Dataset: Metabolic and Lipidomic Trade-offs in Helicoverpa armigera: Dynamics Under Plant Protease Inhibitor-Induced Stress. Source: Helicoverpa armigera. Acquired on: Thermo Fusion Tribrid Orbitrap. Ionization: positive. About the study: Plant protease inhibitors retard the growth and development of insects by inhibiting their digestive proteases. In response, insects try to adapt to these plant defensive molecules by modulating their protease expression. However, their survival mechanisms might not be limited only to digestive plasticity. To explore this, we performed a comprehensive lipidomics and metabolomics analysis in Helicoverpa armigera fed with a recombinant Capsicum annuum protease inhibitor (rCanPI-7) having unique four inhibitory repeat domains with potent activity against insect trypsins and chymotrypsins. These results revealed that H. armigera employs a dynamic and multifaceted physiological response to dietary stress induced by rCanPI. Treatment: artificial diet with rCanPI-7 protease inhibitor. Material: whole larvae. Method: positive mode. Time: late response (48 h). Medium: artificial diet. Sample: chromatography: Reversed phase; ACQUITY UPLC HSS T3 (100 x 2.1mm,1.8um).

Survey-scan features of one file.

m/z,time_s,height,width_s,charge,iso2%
921.490,361,8.5e4,20,1,-
1197.302,361,6.5e4,20,-,-
357.315,361,5.2e4,18,-,-
1184.644,363,1.4e5,22,-,-
822.550,363,5.6e4,52,1,-
591.145,363,5.4e4,30,-,-
870.548,363,4.5e4,21,-,-
624.484,365,1.0e6,37,-,-
562.483,365,8.1e5,15,1,7
468.345,365,1.6e5,15,1,-
685.516,365,1.3e5,22,-,-
628.515,365,6.2e4,33,-,-
701.511,365,5.9e4,13,1,-
538.431,365,5.6e4,15,-,-
1191.969,365,5.0e4,20,-,-
408.308,366,5.6e5,15,1,-
730.490,366,3.3e5,11,1,10
810.528,366,1.7e5,32,1,-
615.460,366,9.9e4,33,-,-
651.421,366,8.7e4,30,-,-
424.282,366,7.9e4,15,-,-
311.185,366,7.6e4,53,-,-
430.364,366,6.6e4,15,-,-
854.553,366,6.5e4,37,-,-
656.512,366,6.2e4,24,-,-
266.173,366,5.5e4,13,-,-
414.304,366,5.1e4,17,-,-
700.537,366,4.3e4,15,-,-
327.289,366,4.2e4,22,-,-
735.445,368,1.3e5,11,1,-
342.300,368,8.3e4,13,-,-
510.392,368,4.5e4,15,-,-
492.345,368,4.3e4,13,-,-
538.387,370,1.1e5,15,1,-
834.527,370,1.1e5,33,-,-
494.405,370,6.6e4,11,-,-
804.538,372,8.3e4,30,1,-
686.520,372,7.3e4,24,-,-
652.515,372,6.3e4,22,-,-
616.463,372,4.4e4,32,-,-
721.537,374,9.0e4,17,1,-
661.466,374,6.2e4,24,1,-
450.379,374,5.6e4,13,-,-
826.522,374,4.8e4,24,1,-
398.436,378,5.7e4,13,-,-
511.829,378,4.2e4,66,-,-
836.542,380,4.4e5,28,1,-
409.415,380,1.8e5,24,1,-
372.347,380,1.4e5,15,1,-
394.329,380,1.1e5,11,-,-
645.471,380,7.3e4,44,-,-
551.371,383,1.4e5,9,1,-
546.416,383,1.3e5,13,1,-
409.347,383,1.0e5,11,1,-
442.426,383,8.2e4,28,1,-
411.308,383,7.8e4,17,-,-
357.315,383,7.0e4,13,-,-
310.310,383,6.7e4,16,-,-
403.336,383,6.4e4,13,1,-
574.446,383,5.3e4,13,-,-
517.367,383,4.1e4,11,-,-
544.436,385,8.4e5,13,1,-
439.357,385,7.1e5,13,1,5
537.334,385,4.8e5,15,1,5
543.416,385,4.2e5,15,1,-
530.421,385,8.2e4,13,1,-
339.305,385,7.5e4,15,1,-
483.345,385,5.2e4,13,1,-
381.315,385,5.0e4,13,-,-
518.315,387,1.2e5,16,1,-
409.292,389,2.1e5,18,1,-
455.334,389,1.3e5,13,-,-
431.384,389,1.2e5,14,1,-
453.330,389,7.8e4,13,-,-
424.282,389,7.4e4,14,1,-
395.277,389,6.2e4,16,-,-
340.394,389,5.2e4,18,-,-
266.173,389,4.2e4,13,-,-
430.364,391,9.5e4,14,1,-
367.282,391,5.6e4,13,-,-
492.884,391,4.8e4,59,-,-
686.463,391,4.5e4,11,-,-
852.537,392,1.9e5,30,1,-
537.392,394,8.6e5,11,1,7
560.468,394,2.2e5,9,1,-
553.366,394,1.8e5,11,1,-
559.447,394,1.5e5,9,1,-
634.876,394,5.8e4,40,-,-
565.365,396,5.2e5,13,1,5
328.321,396,2.4e5,16,1,-
543.383,396,1.6e5,13,1,-
788.509,396,1.1e5,36,1,-
424.897,396,5.9e4,66,-,-
581.339,396,4.6e4,13,-,-
515.410,396,4.4e4,13,-,-
746.412,396,4.2e4,27,-,-
325.310,398,2.9e5,14,1,-
556.531,398,6.2e4,46,3,-
413.319,398,5.8e4,13,-,-
637.306,398,5.4e4,14,1,-
